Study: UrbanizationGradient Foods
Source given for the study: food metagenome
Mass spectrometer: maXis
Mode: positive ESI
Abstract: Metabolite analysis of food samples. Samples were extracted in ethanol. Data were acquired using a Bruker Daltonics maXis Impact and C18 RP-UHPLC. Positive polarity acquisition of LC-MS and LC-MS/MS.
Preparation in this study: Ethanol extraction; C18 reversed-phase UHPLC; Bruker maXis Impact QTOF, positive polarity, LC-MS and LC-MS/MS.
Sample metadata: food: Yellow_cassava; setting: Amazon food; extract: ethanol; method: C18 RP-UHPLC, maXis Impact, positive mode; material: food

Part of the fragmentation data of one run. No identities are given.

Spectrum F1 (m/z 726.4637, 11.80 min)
**0-5%** 688.4384	703.4434
**5-20%** 687.4431
**20-100%** 685.4362	686.4401

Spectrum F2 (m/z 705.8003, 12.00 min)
**0-5%** 552.3359	608.3857
**5-20%** 495.2689	551.3255	607.3912	642.5145	663.4561	691.1361
**20-100%** 641.5071	705.8004

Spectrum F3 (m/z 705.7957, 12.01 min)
**0-5%** 690.7924
**5-20%** 495.2650	551.3267	607.3934	641.5114	642.5123	663.4573	690.1259	690.4634
**20-100%** 705.7972

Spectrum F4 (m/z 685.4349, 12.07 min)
**5-20%** 616.5006
**20-100%** 615.4954	685.4362

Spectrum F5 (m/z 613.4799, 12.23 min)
**0-5%** 611.3642
**20-100%** 613.4816

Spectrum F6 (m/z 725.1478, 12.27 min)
**0-5%** 592.3708	687.4415	707.4633
**5-20%** 452.2888	686.4438	709.4719	710.1302
**20-100%** 685.4371	725.1456

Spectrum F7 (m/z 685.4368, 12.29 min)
**5-20%** 683.4362
**20-100%** 685.4363

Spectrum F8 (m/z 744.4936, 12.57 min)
**5-20%** 617.5211	728.8254	741.4990
**20-100%** 744.4918

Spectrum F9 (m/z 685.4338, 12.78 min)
**5-20%** 618.5227	683.4338
**20-100%** 617.5098	685.4365

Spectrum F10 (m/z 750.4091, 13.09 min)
**0-5%** 750.4066
**5-20%** 226.9558	709.2769	713.3871
**20-100%** 709.3816	710.3840	711.3820	712.3848
